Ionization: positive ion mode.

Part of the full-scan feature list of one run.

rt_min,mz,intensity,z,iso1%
12.25,145.961,1.3e1,-,-
12.25,101.013,1.0e1,-,-
12.25,117.967,1.0e1,-,-
12.25,313.911,9.1e0,-,-
12.26,371.278,1.3e1,-,-
12.27,223.997,1.5e1,-,-
12.28,241.891,1.8e1,-,-
12.28,125.965,9.1e0,-,-
12.29,141.966,4.1e1,-,-
12.29,141.001,2.1e1,-,-
12.29,111.987,9.1e0,-,-
12.30,115.967,2.9e1,-,-
12.30,184.991,3.8e1,-,-
12.30,158.005,1.6e1,-,-
12.30,371.289,1.3e1,-,-
12.32,572.484,1.2e1,-,-
12.33,158.011,1.5e1,-,-
12.34,112.519,2.5e1,-,-
12.34,349.302,9.1e0,-,-
12.35,101.009,1.0e1,-,-
12.36,115.971,2.8e1,-,-
12.36,112.966,9.9e0,-,-
12.37,130.975,1.6e1,-,-
12.37,117.963,8.5e0,-,-
12.38,145.957,1.7e1,-,-
12.38,366.379,1.6e1,-,-
12.39,182.975,3.0e1,-,-
12.40,433.239,1.5e1,-,-
12.40,142.997,1.2e1,-,-
12.40,156.994,1.3e1,-,-
12.41,141.000,2.9e1,-,-
12.41,165.989,1.6e1,-,-
12.41,158.007,1.5e1,-,-
12.42,182.202,8.1e0,-,-
12.44,144.987,1.2e1,-,-
12.45,101.077,1.2e1,-,-
12.46,115.968,2.7e1,-,-
12.47,182.970,2.9e1,-,-
12.48,243.894,1.4e1,-,-
12.50,158.011,1.5e1,-,-
12.51,571.491,1.0e1,-,-
12.51,241.892,1.5e1,-,-
12.52,130.967,1.5e1,-,-
12.53,523.363,3.4e1,-,-
12.53,137.970,1.3e1,-,-
12.56,101.509,9.1e0,-,-
12.57,138.982,8.9e0,-,-
12.57,523.367,3.2e1,-,-
12.57,140.963,1.1e1,-,-
12.57,245.885,1.0e1,-,-
12.58,158.965,3.9e1,-,-
12.58,512.417,1.1e1,-,-
12.59,140.999,2.3e1,-,-
12.59,101.074,1.7e1,-,-
12.59,128.957,1.4e1,-,-
12.60,158.008,1.8e1,-,-
12.60,313.909,1.1e1,-,-
12.60,125.969,8.1e0,-,-
12.61,143.965,3.5e1,-,-
12.61,142.993,1.5e1,-,-
12.64,141.963,3.4e1,-,-
12.64,128.953,1.7e1,-,-
12.64,468.393,1.0e1,-,-
12.65,335.275,1.7e1,-,-
12.66,137.968,1.6e1,-,-
12.67,571.492,1.0e1,-,-
12.68,424.379,8.3e0,-,-
12.70,243.892,2.2e1,-,-
12.70,178.995,1.0e1,-,-
12.71,158.007,1.7e1,-,-
12.74,115.969,3.3e1,-,-
12.74,112.520,2.5e1,-,-
12.74,114.015,8.1e0,-,-
12.75,340.364,2.6e1,-,-
12.76,113.020,2.6e1,-,-
12.76,141.990,2.1e1,-,-
12.76,128.961,1.2e1,-,-
12.78,337.277,3.2e1,-,-
12.78,473.349,1.1e1,-,-
12.78,154.995,9.8e0,-,-
12.79,158.968,4.4e1,-,-
12.79,145.959,1.9e1,-,-
12.79,101.073,1.1e1,-,-
12.80,165.996,1.6e1,-,-
12.80,407.353,1.0e1,-,-
12.81,140.962,1.1e1,-,-
12.83,340.363,3.8e1,-,-
12.84,509.301,1.1e1,-,-
12.84,114.018,8.1e0,-,-
12.84,154.978,1.8e1,-,-
12.85,142.995,1.5e1,-,-
12.85,385.293,1.2e1,-,-
12.85,140.959,1.2e1,-,-
12.86,241.891,2.1e1,-,-
12.86,429.328,1.7e1,-,-
12.86,130.973,1.2e1,-,-
12.86,565.221,9.1e0,-,-
12.88,117.963,1.3e1,-,-
12.88,424.379,1.1e1,-,-
12.88,158.010,1.0e1,-,-
12.90,340.367,4.4e1,-,-
12.90,223.997,1.9e1,-,-
12.90,243.893,1.6e1,-,-
12.91,113.970,2.8e1,-,-
12.93,128.954,1.5e1,-,-
12.93,137.971,1.2e1,-,-
12.93,245.885,1.1e1,-,-
12.94,101.510,9.0e0,-,-
12.95,571.475,1.5e1,-,-
12.95,113.019,3.1e1,-,-
12.96,711.468,1.1e1,-,-
12.97,465.226,1.1e1,-,-
12.98,182.972,3.1e1,-,-
12.98,182.191,8.1e0,-,-
12.99,340.361,3.7e1,-,-
12.99,363.319,1.2e1,-,-
12.99,137.966,1.1e1,-,-
12.99,112.968,1.0e1,-,-
12.99,111.982,9.2e0,-,-
13.00,223.993,1.8e1,-,-
13.00,130.972,1.4e1,-,-
13.00,588.382,8.1e0,-,-
13.01,338.288,1.4e1,-,-
13.01,341.283,9.1e0,-,-
13.01,354.928,8.1e0,-,-
13.02,241.893,2.1e1,-,-
13.03,165.993,1.9e1,-,-
13.03,100.015,1.8e1,-,-
13.03,364.335,1.0e1,-,-
13.06,101.508,1.1e1,-,-
13.06,245.891,1.0e1,-,-
13.06,241.889,2.4e1,-,-
13.06,549.434,1.1e1,-,-
13.06,531.278,1.0e1,-,-
13.06,895.521,9.1e0,-,-
13.07,531.420,2.3e1,-,-
13.07,158.005,1.1e1,-,-
13.07,117.963,1.1e1,-,-
13.08,873.529,1.9e1,-,-
13.08,145.956,1.8e1,-,-
13.08,341.372,1.3e1,-,-
13.09,153.962,1.5e1,-,-
13.09,465.233,1.2e1,-,-
13.10,137.966,1.5e1,-,-
13.12,223.998,2.3e1,-,-
13.12,282.909,9.1e0,-,-
13.12,487.312,1.0e1,-,-
13.12,284.916,8.1e0,-,-
13.14,154.975,2.3e1,-,-
13.15,153.970,1.1e1,-,-
13.15,125.970,8.1e0,-,-
13.16,182.970,3.2e1,-,-
13.16,429.314,8.2e0,-,-
13.17,141.966,3.4e1,-,-
13.17,128.953,1.0e1,-,-
13.17,114.018,1.3e1,-,-
13.17,245.889,1.2e1,-,-
13.18,178.997,1.1e1,-,-
13.18,385.285,9.3e0,-,-
13.19,100.016,1.2e1,-,-
13.22,140.999,3.2e1,-,-
13.23,113.965,1.9e1,-,-
13.23,101.013,9.5e0,-,-
13.24,142.993,1.6e1,-,-
13.25,223.993,2.3e1,-,-
13.25,244.886,1.4e1,-,-
13.25,156.997,1.1e1,-,-
13.26,337.284,2.4e1,-,-
13.26,138.981,8.9e0,-,-
13.27,117.967,1.1e1,-,-
13.28,115.969,2.8e1,-,-
13.28,223.996,2.6e1,-,-
13.28,101.070,1.6e1,-,-
13.30,243.891,2.8e1,-,-
13.31,417.254,1.4e1,-,-
13.32,141.965,3.3e1,-,-
13.34,186.984,3.6e1,-,-
13.34,353.273,3.4e1,-,-
13.34,110.020,3.2e1,-,-
13.35,417.244,1.8e1,-,-
13.36,340.370,2.0e1,-,-
13.37,140.958,1.2e1,-,-
13.38,337.280,3.7e1,-,-
13.38,142.991,1.4e1,-,-
13.39,141.988,3.9e1,-,-
13.39,223.991,1.9e1,-,-
13.39,110.022,2.3e1,-,-
13.39,128.955,1.3e1,-,-
13.39,483.282,9.1e0,-,-
13.40,243.889,2.4e1,-,-
13.40,491.278,2.1e1,-,-
13.40,213.897,8.1e0,-,-
13.41,137.969,1.2e1,-,-
13.42,335.265,1.2e1,-,-
13.43,144.989,1.5e1,-,-
13.43,130.973,8.1e0,-,-
13.44,141.962,2.6e1,-,-
13.44,290.613,1.1e1,-,-
13.45,223.991,2.0e1,-,-
13.45,245.888,1.4e1,-,-
